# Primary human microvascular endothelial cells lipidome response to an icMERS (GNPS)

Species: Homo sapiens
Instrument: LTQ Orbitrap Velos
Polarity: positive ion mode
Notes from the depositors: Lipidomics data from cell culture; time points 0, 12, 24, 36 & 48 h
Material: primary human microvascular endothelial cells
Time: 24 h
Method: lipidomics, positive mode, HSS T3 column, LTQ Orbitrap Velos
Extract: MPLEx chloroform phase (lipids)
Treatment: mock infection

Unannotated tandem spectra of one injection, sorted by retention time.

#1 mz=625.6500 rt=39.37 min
<peaks>
• 313.3513=100%
• 312.3702=62%
• 339.3248=31%
• 607.6222=13%
• 608.5705=8%
• 569.4217=6%
• 519.4613=4%
• 501.4724=4%
• 340.3845=3%
• 269.2482=3%
</peaks>

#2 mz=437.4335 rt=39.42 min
<peaks>
• 151.1512=100%
• 419.4568=84%
• 109.1135=73%
• 193.2091=68%
• 123.1011=59%
• 401.4719=56%
• 165.1368=52%
• 137.1215=47%
• 125.0991=44%
• 111.1246=36%
</peaks>

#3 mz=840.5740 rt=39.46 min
<peaks>
• 655.5811=100%
• 822.5999=92%
• 806.7039=29%
• 654.5967=13%
• 804.7067=12%
• 785.4526=10%
• 700.5571=7%
• 781.6755=7%
• 653.6390=7%
• 823.6803=6%
</peaks>

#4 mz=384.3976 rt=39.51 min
<peaks>
• 367.3892=100%
• 324.3988=30%
• 368.3561=14%
• 311.2677=4%
• 259.2622=4%
• 323.3585=3%
• 357.3806=3%
• 273.2464=3%
• 217.2116=2%
• 325.3783=2%
</peaks>

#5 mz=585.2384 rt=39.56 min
<peaks>
• 568.1093=100%
• 211.1652=26%
• 339.9758=14%
• 566.7829=6%
• 529.3948=1%
• 475.3763=1%
• 565.6911=1%
</peaks>

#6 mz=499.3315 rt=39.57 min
<peaks>
• 443.2701=100%
• 387.2073=19%
• 499.3322=16%
• 331.1450=1%
</peaks>

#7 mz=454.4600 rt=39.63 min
<peaks>
• 437.3799=100%
• 436.4362=46%
• 329.2197=9%
• 267.2434=7%
• 239.3001=5%
• 409.3752=4%
• 408.2625=4%
• 394.4144=4%
• 315.2246=4%
• 211.2518=3%
</peaks>

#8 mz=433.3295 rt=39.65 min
<peaks>
• 141.0911=100%
• 127.0848=95%
• 275.0876=88%
• 289.1157=66%
• 85.1161=65%
• 293.1428=58%
• 307.1378=53%
• 99.1060=30%
• 415.3737=12%
• 149.0534=10%
</peaks>

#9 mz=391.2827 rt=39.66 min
<peaks>
• 149.0493=100%
• 279.1412=88%
• 113.1187=31%
• 167.0388=24%
• 373.3780=18%
• 71.0395=12%
• 261.0384=12%
• 335.1805=7%
• 363.1923=5%
• 333.3851=3%
</peaks>

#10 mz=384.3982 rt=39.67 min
<peaks>
• 366.3723=100%
• 323.3304=90%
• 310.3100=46%
• 328.3569=20%
• 338.3775=18%
• 342.3707=5%
• 354.3667=4%
• 324.3638=3%
• 298.3077=3%
• 327.0747=3%
</peaks>

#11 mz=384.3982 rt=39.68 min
<peaks>
• 366.3983=100%
• 323.3500=23%
• 367.4091=13%
• 328.3549=5%
• 356.4105=2%
• 324.3736=1%
</peaks>

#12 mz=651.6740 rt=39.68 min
<peaks>
• 539.2538=100%
• 595.3165=49%
• 483.1917=12%
• 605.3376=11%
• 549.2751=11%
• 493.2135=6%
• 326.3429=2%
• 511.2230=2%
• 363.1714=2%
• 95.0849=2%
</peaks>

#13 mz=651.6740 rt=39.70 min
<peaks>
• 326.3336=100%
• 595.3369=66%
• 596.3157=16%
• 605.3408=14%
• 539.3391=7%
• 327.0106=3%
• 633.6547=2%
• 340.4154=2%
• 540.3552=1%
• 634.4814=1%
</peaks>

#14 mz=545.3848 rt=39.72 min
<peaks>
• 527.4888=100%
• 500.3849=99%
• 489.2038=68%
• 528.4859=15%
• 499.4607=13%
• 471.4441=13%
• 487.5284=10%
• 509.4774=9%
• 443.3865=7%
• 459.5097=7%
</peaks>

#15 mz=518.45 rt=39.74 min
<peaks>
• 518.4529=100%
• 406.3173=78%
• 501.3827=28%
• 500.4698=20%
• 407.2831=10%
• 363.3479=8%
• 251.2447=7%
• 291.1434=7%
• 473.2321=7%
• 462.3046=5%
</peaks>

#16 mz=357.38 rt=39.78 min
<peaks>
• 339.3008=100%
• 312.3516=70%
• 203.0579=33%
• 171.1349=31%
• 301.2921=21%
• 340.2672=9%
• 231.1506=9%
• 265.2679=8%
• 327.3450=8%
• 299.2938=7%
</peaks>

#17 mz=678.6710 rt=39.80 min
<peaks>
• 312.3172=100%
• 661.5859=27%
• 660.6147=12%
• 622.4620=4%
• 623.5384=4%
• 662.6342=4%
• 643.6653=4%
• 340.1294=3%
• 591.4941=3%
• 537.8918=2%
</peaks>

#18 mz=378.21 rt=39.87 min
<peaks>
• 348.3268=100%
• 109.1019=37%
• 99.0435=33%
• 150.1179=32%
• 111.8452=32%
• 294.7712=31%
• 293.7857=31%
• 292.9349=28%
• 209.9766=27%
• 237.7382=26%
</peaks>

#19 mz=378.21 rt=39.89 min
<peaks>
• 360.2957=100%
• 348.3658=56%
• 361.2282=30%
• 123.0761=25%
• 99.0820=18%
• 320.3800=15%
• 248.2059=12%
• 97.1257=12%
• 192.1906=10%
• 85.0088=9%
</peaks>

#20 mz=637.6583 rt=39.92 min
<peaks>
• 326.3047=100%
• 581.2213=32%
• 312.3478=17%
• 582.3232=5%
• 619.5168=4%
• 525.1578=2%
• 620.4960=2%
• 628.8847=2%
• 458.3447=2%
• 327.0416=1%
</peaks>

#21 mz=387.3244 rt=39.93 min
<peaks>
• 201.1305=100%
• 173.1295=9%
• 219.1189=9%
• 331.2678=7%
• 369.3698=6%
• 243.2413=5%
• 217.1878=2%
• 370.4429=2%
• 187.1171=2%
• 149.1559=1%
</peaks>

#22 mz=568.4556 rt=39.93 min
<peaks>
• 368.3516=100%
• 568.4555=31%
• 123.1166=17%
• 311.2938=9%
• 394.3671=5%
• 328.3205=3%
• 104.1066=2%
• 102.0909=2%
• 241.1433=1%
• 450.4298=1%
</peaks>

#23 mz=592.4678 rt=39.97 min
<peaks>
• 104.1066=100%
• 592.4689=63%
• 184.0731=22%
• 124.9995=4%
• 574.4590=1%
</peaks>

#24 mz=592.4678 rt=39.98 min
<peaks>
• 574.5630=100%
• 536.3763=29%
• 575.4958=25%
• 531.0645=14%
• 532.6027=13%
• 515.4282=12%
• 184.1266=11%
• 533.5450=11%
• 531.8326=10%
• 556.5806=9%
</peaks>

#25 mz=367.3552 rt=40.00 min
<peaks>
• 97.1006=100%
• 123.1166=87%
• 111.1164=81%
• 109.1008=74%
• 95.0850=65%
• 322.3092=54%
• 349.3464=44%
• 137.1321=37%
• 149.1317=35%
• 269.3022=32%
</peaks>

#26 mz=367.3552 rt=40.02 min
<peaks>
• 349.3335=100%
• 311.2970=23%
• 283.2769=17%
• 241.2101=11%
• 297.3296=10%
• 227.2509=9%
• 213.1445=9%
• 123.1075=5%
• 185.1307=5%
• 350.3603=5%
</peaks>

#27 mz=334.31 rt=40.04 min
<peaks>
• 316.2597=100%
• 317.2811=66%
• 97.0622=27%
• 299.2859=22%
• 306.2791=19%
• 260.9384=18%
• 169.1761=17%
• 187.1417=16%
• 114.9912=14%
• 278.2682=13%
</peaks>

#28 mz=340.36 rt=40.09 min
<peaks>
• 284.3242=100%
• 323.3239=84%
• 322.3342=40%
• 268.3256=31%
• 280.3447=21%
• 270.3077=18%
• 304.2092=17%
• 296.3163=13%
• 211.1768=7%
• 151.1925=6%
</peaks>

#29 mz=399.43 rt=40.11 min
<peaks>
• 299.1214=100%
• 231.1918=56%
• 381.2933=40%
• 339.2868=35%
• 273.1831=29%
• 255.2076=28%
• 199.0695=16%
• 353.3837=13%
• 369.4123=12%
• 382.3560=11%
</peaks>

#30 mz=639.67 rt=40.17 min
<peaks>
• 583.3293=100%
• 621.4777=54%
• 326.3441=26%
• 581.5909=24%
• 584.4595=21%
• 622.6655=20%
• 327.2749=16%
• 527.2975=12%
• 579.5049=11%
• 477.2624=10%
</peaks>

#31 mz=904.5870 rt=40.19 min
<peaks>
• 817.6274=100%
• 813.6796=98%
• 887.6745=83%
• 818.6931=73%
• 904.5757=72%
• 886.7850=55%
• 845.6108=43%
• 286.9888=43%
• 622.5685=41%
• 846.7906=34%
</peaks>

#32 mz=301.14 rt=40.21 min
<peaks>
• 283.3110=100%
• 245.1334=44%
• 217.1808=23%
• 227.1267=22%
• 259.2281=16%
• 243.1375=15%
• 265.2826=13%
• 241.1656=13%
• 189.1894=13%
• 213.1134=12%
</peaks>

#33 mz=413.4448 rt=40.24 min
<peaks>
• 395.3738=100%
• 396.3888=39%
• 301.0678=32%
• 357.3681=24%
• 367.3779=17%
• 366.4136=13%
• 245.0816=12%
• 312.7892=10%
• 354.3869=9%
• 368.3917=8%
</peaks>

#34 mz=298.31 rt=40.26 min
<peaks>
• 280.3218=100%
• 281.2304=39%
• 227.1688=7%
• 254.1992=7%
• 238.9585=7%
• 263.2076=6%
• 241.2010=6%
• 84.0783=6%
• 252.2938=6%
• 196.1856=6%
</peaks>

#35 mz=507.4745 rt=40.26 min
<peaks>
• 489.4653=100%
• 109.1008=45%
• 123.1165=34%
• 151.1478=31%
• 95.0850=22%
• 111.1164=21%
• 97.1007=21%
• 137.1323=19%
• 255.2313=17%
• 227.2002=17%
</peaks>

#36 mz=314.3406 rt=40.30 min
<peaks>
• 125.0990=100%
• 277.9662=84%
• 165.1240=68%
• 261.2009=59%
• 253.2827=58%
• 56.9349=42%
• 164.1411=37%
• 192.0448=27%
• 219.0432=26%
• 150.1017=23%
</peaks>

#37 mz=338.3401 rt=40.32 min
<peaks>
• 321.3271=100%
• 303.3062=49%
• 338.3373=18%
• 240.2477=6%
• 254.2944=6%
• 320.6837=5%
• 268.2495=5%
• 212.1926=4%
• 226.2169=4%
• 282.3304=3%
</peaks>

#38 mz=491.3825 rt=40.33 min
<peaks>
• 473.4193=100%
• 433.4685=12%
• 455.3815=11%
• 431.3556=9%
• 435.2847=8%
• 123.0800=6%
• 445.5080=6%
• 474.2496=5%
• 417.4300=4%
• 403.3257=3%
</peaks>

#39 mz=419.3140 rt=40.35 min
<peaks>
• 275.1202=100%
• 127.0930=59%
• 149.0015=34%
• 401.3598=29%
• 293.1289=26%
• 85.0851=20%
• 261.0914=14%
• 289.1114=13%
• 141.0894=11%
• 363.3367=7%
</peaks>

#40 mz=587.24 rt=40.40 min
<peaks>
• 570.2197=100%
• 569.4244=40%
• 250.2381=34%
• 211.1406=13%
• 342.0303=9%
• 212.1845=6%
• 213.1853=6%
• 529.4435=4%
• 233.0855=3%
• 475.4418=3%
</peaks>

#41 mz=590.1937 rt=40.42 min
<peaks>
• 573.4995=100%
• 572.5691=90%
• 571.6105=44%
• 531.5390=37%
• 530.5267=32%
• 529.4767=16%
• 545.6318=13%
• 532.6201=10%
• 477.4354=10%
• 555.3209=9%
</peaks>

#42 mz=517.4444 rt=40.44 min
<peaks>
• 405.3150=100%
• 517.4437=52%
• 363.3210=18%
• 502.3680=13%
• 445.4216=5%
• 499.4437=5%
• 251.2527=2%
• 406.2935=2%
• 461.2968=2%
• 503.4158=2%
</peaks>

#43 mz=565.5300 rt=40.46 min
<peaks>
• 547.5128=100%
• 507.5651=40%
• 548.5078=29%
• 529.5994=20%
• 509.3545=19%
• 505.4851=18%
• 519.5211=12%
• 491.4889=11%
• 477.4910=10%
• 295.2128=6%
</peaks>

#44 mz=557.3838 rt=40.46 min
<peaks>
• 445.2491=100%
• 389.1863=39%
• 501.3109=18%
• 427.2383=8%
• 239.0822=6%
• 295.1450=5%
• 123.0803=5%
• 333.1259=5%
• 123.1167=4%
• 557.3779=3%
</peaks>

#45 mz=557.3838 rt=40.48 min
<peaks>
• 501.3419=100%
• 540.4735=30%
• 539.4641=28%
• 292.2561=13%
• 445.2371=10%
• 538.5956=6%
• 475.5213=5%
• 549.1498=4%
• 500.4106=3%
• 512.5401=2%
</peaks>

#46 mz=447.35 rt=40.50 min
<peaks>
• 289.1084=100%
• 429.3878=99%
• 141.1247=93%
• 391.2168=73%
• 307.1727=47%
• 85.1083=26%
• 99.0781=23%
• 149.0195=12%
• 389.4576=11%
• 431.1357=10%
</peaks>

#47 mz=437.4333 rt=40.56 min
<peaks>
• 151.0970=100%
• 419.4094=97%
• 109.0874=69%
• 123.1144=55%
• 401.4418=54%
• 193.1898=50%
• 137.1144=45%
• 125.1260=44%
• 381.3927=42%
• 165.1616=42%
</peaks>

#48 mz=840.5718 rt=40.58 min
<peaks>
• 822.6914=100%
• 655.6702=94%
• 806.7271=30%
• 654.7278=16%
• 804.6672=11%
• 700.6838=7%
• 653.6774=7%
• 660.5649=5%
• 785.6461=5%
• 514.4202=5%
</peaks>

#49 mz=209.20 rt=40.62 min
<peaks>
• 191.0191=100%
• 148.9916=76%
• 167.0103=49%
• 182.2083=7%
• 139.1792=5%
• 163.1058=4%
• 153.1770=2%
• 181.2242=2%
• 113.1366=2%
• 173.2205=1%
</peaks>

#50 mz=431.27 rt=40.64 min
<peaks>
• 375.2174=100%
• 314.3313=20%
• 413.3601=18%
• 118.0587=6%
• 125.0938=4%
• 307.2968=3%
• 179.0303=2%
• 289.0357=2%
• 321.0200=1%
• 319.1371=1%
</peaks>

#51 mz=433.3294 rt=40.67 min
<peaks>
• 289.1039=100%
• 141.1194=75%
• 275.1536=74%
• 127.1261=68%
• 307.2169=21%
• 99.1335=18%
• 293.1683=16%
• 149.0187=8%
• 274.2437=5%
• 415.4839=5%
</peaks>

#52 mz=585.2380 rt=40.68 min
<peaks>
• 568.1036=100%
• 211.1648=26%
• 339.9856=16%
• 566.5324=4%
• 529.3903=2%
</peaks>

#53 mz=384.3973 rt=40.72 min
<peaks>
• 366.3719=100%
• 323.3299=39%
• 310.3098=33%
• 328.3562=13%
• 324.3631=9%
• 342.3725=9%
• 272.2941=4%
• 299.1623=4%
• 322.6940=3%
• 240.8159=3%
</peaks>

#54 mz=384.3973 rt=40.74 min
<peaks>
• 366.3804=100%
• 367.3439=14%
• 323.3344=11%
• 328.2372=4%
• 310.3354=3%
• 342.3504=2%
• 324.2770=1%
• 255.2640=1%
• 338.3882=1%
</peaks>

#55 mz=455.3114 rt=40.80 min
<peaks>
• 437.4865=100%
• 399.2931=65%
• 438.4529=56%
• 413.4872=46%
• 287.3101=30%
• 245.1810=25%
• 385.3687=21%
• 329.2152=20%
• 315.1999=19%
• 436.6672=15%
</peaks>

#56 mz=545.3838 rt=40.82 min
<peaks>
• 527.4711=100%
• 489.2693=92%
• 500.3288=50%
• 471.3345=22%
• 528.4770=13%
• 509.5175=11%
• 459.3645=10%
• 403.3912=9%
• 307.3061=9%
• 433.4780=9%
</peaks>

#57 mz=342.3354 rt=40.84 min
<peaks>
• 311.3442=100%
• 325.3328=51%
• 325.9635=3%
• 268.2165=2%
• 282.3129=2%
• 298.3228=2%
• 230.1297=2%
</peaks>

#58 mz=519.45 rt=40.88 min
<peaks>
• 407.3557=100%
• 406.3741=64%
• 501.4915=29%
• 504.5080=18%
• 364.4016=11%
• 365.3574=10%
• 405.4312=9%
• 447.4885=5%
• 363.3719=4%
• 502.5115=4%
</peaks>

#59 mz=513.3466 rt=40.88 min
<peaks>
• 457.2852=100%
• 401.2228=23%
• 513.3476=15%
• 345.1606=2%
</peaks>

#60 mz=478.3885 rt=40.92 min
<peaks>
• 433.3473=100%
• 460.4516=10%
• 432.3341=4%
• 461.4118=4%
• 420.4816=1%
• 459.7087=1%
• 422.4855=1%
• 434.3151=1%
</peaks>

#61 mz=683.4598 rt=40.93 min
<peaks>
• 370.4034=100%
• 500.4425=69%
• 314.3408=56%
• 624.4323=29%
• 283.2628=12%
• 363.1751=10%
• 146.9815=9%
• 558.4809=8%
• 195.0983=8%
• 559.4896=7%
</peaks>

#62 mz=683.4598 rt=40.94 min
<peaks>
• 666.2115=100%
• 624.5703=44%
• 623.5481=9%
• 429.0994=7%
• 664.9576=5%
• 571.5560=5%
• 309.1443=4%
• 559.6754=4%
• 625.6276=4%
• 666.8965=3%
</peaks>

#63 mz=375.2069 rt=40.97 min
<peaks>
• 319.1586=100%
• 357.4290=19%
• 320.0846=9%
• 263.0699=8%
• 293.1849=4%
• 189.1391=4%
• 151.1620=4%
• 358.3012=4%
• 149.0203=4%
• 302.3098=4%
</peaks>

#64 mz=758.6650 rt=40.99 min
<peaks>
• 184.0905=100%
• 740.6746=59%
• 573.6603=56%
• 741.6157=54%
• 700.6373=51%
• 671.5857=43%
• 617.5567=40%
• 503.2685=35%
• 646.6580=33%
• 661.6192=32%
</peaks>

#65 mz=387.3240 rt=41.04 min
<peaks>
• 201.1116=100%
• 243.1711=13%
• 369.3279=11%
• 219.1194=10%
• 173.1621=9%
• 331.1938=6%
• 217.1562=6%
• 370.3844=5%
• 187.0927=3%
• 352.3774=2%
</peaks>

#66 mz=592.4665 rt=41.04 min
<peaks>
• 104.1065=100%
• 592.4688=62%
• 184.0730=22%
• 124.9994=4%
• 574.4579=1%
</peaks>

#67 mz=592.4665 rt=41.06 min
<peaks>
• 574.6742=100%
• 531.3421=31%
• 575.5934=30%
• 536.3042=29%
• 532.5437=20%
• 184.0374=16%
• 573.9516=14%
• 533.4653=13%
• 547.5888=12%
• 515.3687=11%
</peaks>

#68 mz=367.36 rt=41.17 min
<peaks>
• 349.3391=100%
• 311.2191=19%
• 283.1860=13%
• 297.2025=9%
• 241.2509=9%
• 227.1748=8%
• 213.2151=6%
• 309.2847=6%
• 199.1800=4%
• 350.3998=4%
</peaks>

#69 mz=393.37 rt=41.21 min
<peaks>
• 393.3683=100%
• 109.1007=72%
• 123.1165=70%
• 113.0592=44%
• 155.1064=44%
• 95.0850=42%
• 137.1321=41%
• 97.1006=38%
• 111.1164=32%
• 376.2584=29%
</peaks>

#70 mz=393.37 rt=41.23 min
<peaks>
• 375.3647=100%
• 376.2766=65%
• 357.3489=32%
• 393.3642=22%
• 335.3226=16%
• 151.1107=14%
• 337.3821=13%
• 317.2962=13%
• 309.2269=10%
• 267.2933=9%
</peaks>

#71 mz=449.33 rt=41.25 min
<peaks>
• 431.4464=100%
• 393.3462=18%
• 123.0564=11%
• 391.4298=9%
• 413.5084=9%
• 151.1843=6%
• 109.1327=6%
• 432.3852=6%
• 137.1693=5%
• 389.3498=5%
</peaks>

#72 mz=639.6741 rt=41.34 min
<peaks>
• 583.3854=100%
• 314.3877=40%
• 622.6744=40%
• 581.4349=38%
• 584.4396=29%
• 326.3820=20%
• 621.5952=19%
• 582.4773=9%
• 376.1960=9%
• 604.6678=9%
</peaks>

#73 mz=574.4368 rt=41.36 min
<peaks>
• 556.4807=100%
• 487.3088=50%
• 518.3413=44%
• 557.4484=32%
• 555.7358=28%
• 420.4155=17%
• 539.3676=14%
• 476.4452=13%
• 517.3679=11%
• 419.4040=10%
</peaks>

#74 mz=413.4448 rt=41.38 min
<peaks>
• 395.3132=100%
• 396.3646=61%
• 301.1609=61%
• 367.3227=21%
• 353.4223=19%
• 357.3980=18%
• 313.1039=17%
• 245.1830=17%
• 283.2352=15%
• 269.2626=10%
</peaks>

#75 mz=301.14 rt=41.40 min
<peaks>
• 284.2787=100%
• 187.1093=53%
• 217.2090=50%
• 213.0369=47%
• 243.2471=36%
• 203.0438=35%
• 135.1501=33%
• 259.2911=33%
• 189.1838=29%
• 163.1745=27%
</peaks>

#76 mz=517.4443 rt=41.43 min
<peaks>
• 405.3148=100%
• 363.3185=14%
• 502.4187=13%
• 445.3884=5%
• 251.2614=2%
• 406.2657=2%
</peaks>

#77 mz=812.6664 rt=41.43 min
<peaks>
• 375.2072=100%
• 326.3410=99%
• 431.2696=89%
• 487.3321=28%
• 184.0730=13%
• 627.5317=7%
• 207.9977=6%
• 319.1450=5%
• 341.3043=3%
• 605.5471=1%
</peaks>

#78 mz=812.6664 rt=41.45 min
<peaks>
• 487.3240=100%
• 326.3469=42%
• 627.5729=29%
• 431.2582=12%
• 487.9829=4%
• 375.2142=2%
• 327.0815=1%
</peaks>

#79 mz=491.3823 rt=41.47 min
<peaks>
• 473.4775=100%
• 433.4245=22%
• 431.4473=13%
• 435.2983=12%
• 455.4481=8%
• 445.4680=6%
• 474.5565=6%
• 123.1303=5%
• 165.1937=4%
• 446.4630=4%
</peaks>

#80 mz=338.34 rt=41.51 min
<peaks>
• 321.3360=100%
• 303.3022=44%
• 320.3445=8%
• 240.2975=8%
• 268.2876=8%
• 282.3112=7%
• 254.2292=6%
• 226.2799=6%
• 198.1814=6%
• 149.1430=4%
</peaks>

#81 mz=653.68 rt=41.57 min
<peaks>
• 327.3569=100%
• 328.3541=53%
• 255.2268=14%
• 283.3386=11%
• 227.1911=9%
• 367.4174=5%
• 636.6354=5%
• 635.6207=5%
• 607.5208=4%
• 597.4451=4%
</peaks>

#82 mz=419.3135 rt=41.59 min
<peaks>
• 275.0678=100%
• 127.1166=60%
• 401.4247=46%
• 149.0012=39%
• 293.1296=23%
• 289.1982=17%
• 85.0941=15%
• 261.0741=13%
• 363.2409=11%
• 141.1713=8%
</peaks>

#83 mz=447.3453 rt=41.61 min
<peaks>
• 307.1447=100%
• 289.1728=88%
• 141.0800=86%
• 429.3952=55%
• 391.1928=46%
• 85.1139=33%
• 167.0098=15%
• 149.0316=10%
• 431.1339=9%
• 335.2842=7%
</peaks>

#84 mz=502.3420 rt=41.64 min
<peaks>
• 390.2181=100%
• 363.3223=38%
• 446.2809=33%
• 334.1559=10%
• 251.1977=5%
• 502.3428=5%
• 140.1070=2%
• 264.2689=2%
• 445.3824=1%
• 390.3169=1%
</peaks>

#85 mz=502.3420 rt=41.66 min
<peaks>
• 446.2774=100%
• 363.3340=33%
• 390.2643=11%
• 485.3320=8%
• 484.4529=5%
• 447.1530=2%
• 467.3828=1%
• 429.3917=1%
• 483.7680=1%
</peaks>

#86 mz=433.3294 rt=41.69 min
<peaks>
• 275.0892=100%
• 289.1717=79%
• 141.1325=75%
• 127.1545=57%
• 85.1188=39%
• 293.1962=25%
• 307.2520=22%
• 99.1252=18%
• 149.0195=17%
• 415.4838=8%
</peaks>

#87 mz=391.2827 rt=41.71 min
<peaks>
• 149.0494=100%
• 279.1276=91%
• 113.1018=30%
• 166.9993=20%
• 373.3844=18%
• 261.0288=15%
• 71.0861=13%
• 335.3240=8%
• 363.2313=5%
• 307.2404=3%
</peaks>

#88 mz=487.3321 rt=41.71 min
<peaks>
• 375.2073=100%
• 431.2697=33%
• 319.1451=26%
• 487.3329=8%
• 263.0826=3%
</peaks>

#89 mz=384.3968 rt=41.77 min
<peaks>
• 366.3722=100%
• 310.3100=42%
• 323.3301=23%
• 324.3616=14%
• 342.3708=7%
• 354.3743=5%
• 272.2938=5%
• 299.1638=3%
• 356.3747=3%
• 328.3572=2%
</peaks>

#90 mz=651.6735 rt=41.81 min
<peaks>
• 326.3812=100%
• 605.4222=63%
• 595.4539=18%
• 606.4235=16%
• 633.5696=10%
• 634.6204=10%
• 419.3145=9%
• 513.4023=6%
• 363.1986=5%
• 341.3758=5%
</peaks>

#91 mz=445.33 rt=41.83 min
<peaks>
• 132.1380=100%
• 314.3413=38%
• 149.0231=26%
• 193.0855=16%
• 377.3177=9%
• 149.0596=8%
• 427.3560=7%
• 333.2753=7%
• 389.1869=4%
• 97.1007=4%
</peaks>

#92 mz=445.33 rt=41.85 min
<peaks>
• 307.1559=100%
• 139.1479=92%
• 314.3806=90%
• 427.3746=88%
• 132.1432=74%
• 141.1030=57%
• 289.2369=47%
• 287.2528=32%
• 429.1761=28%
• 389.3644=25%
</peaks>

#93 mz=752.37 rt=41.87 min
<peaks>
• 184.0896=100%
• 735.5783=35%
• 734.5266=34%
• 694.6387=29%
• 665.5600=25%
• 707.8063=21%
• 693.6492=20%
• 611.5951=16%
• 392.3837=15%
• 676.5825=14%
</peaks>

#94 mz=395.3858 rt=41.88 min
<peaks>
• 109.1008=100%
• 123.1165=52%
• 149.1322=47%
• 97.1008=46%
• 95.0850=39%
• 111.1165=38%
• 151.1478=38%
• 137.1322=27%
• 125.0958=26%
• 395.3806=22%
</peaks>

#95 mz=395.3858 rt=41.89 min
<peaks>
• 377.3572=100%
• 359.4004=42%
• 191.1148=18%
• 395.3899=16%
• 109.0773=15%
• 339.1890=15%
• 149.1122=15%
• 123.1160=11%
• 151.1306=10%
• 95.0973=9%
</peaks>

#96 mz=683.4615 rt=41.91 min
<peaks>
• 370.4034=100%
• 264.2675=62%
• 314.3407=35%
• 265.2712=30%
• 300.3257=11%
• 109.1001=8%
• 291.2674=6%
• 251.2670=6%
• 602.6526=6%
• 143.9159=5%
</peaks>

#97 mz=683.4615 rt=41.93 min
<peaks>
• 370.4558=100%
• 666.4273=89%
• 665.7430=56%
• 503.7324=35%
• 502.7373=21%
• 625.5337=19%
• 521.6382=14%
• 571.6878=14%
• 638.5419=11%
• 647.4800=11%
</peaks>

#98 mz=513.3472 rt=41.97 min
<peaks>
• 457.2853=100%
• 401.2229=26%
• 513.3477=15%
• 345.1606=2%
</peaks>

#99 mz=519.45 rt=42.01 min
<peaks>
• 407.3593=100%
• 406.3676=73%
• 501.5002=32%
• 504.4524=19%
• 365.3701=13%
• 405.3816=12%
• 364.3130=12%
• 447.4267=7%
• 463.4862=6%
• 363.3247=4%
</peaks>

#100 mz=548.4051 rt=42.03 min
<peaks>
• 530.4452=100%
• 394.4404=31%
• 531.4937=13%
• 210.1719=12%
• 211.1748=5%
• 376.4256=4%
• 227.2332=4%
• 503.3068=3%
• 505.3804=3%
• 474.5155=2%
</peaks>
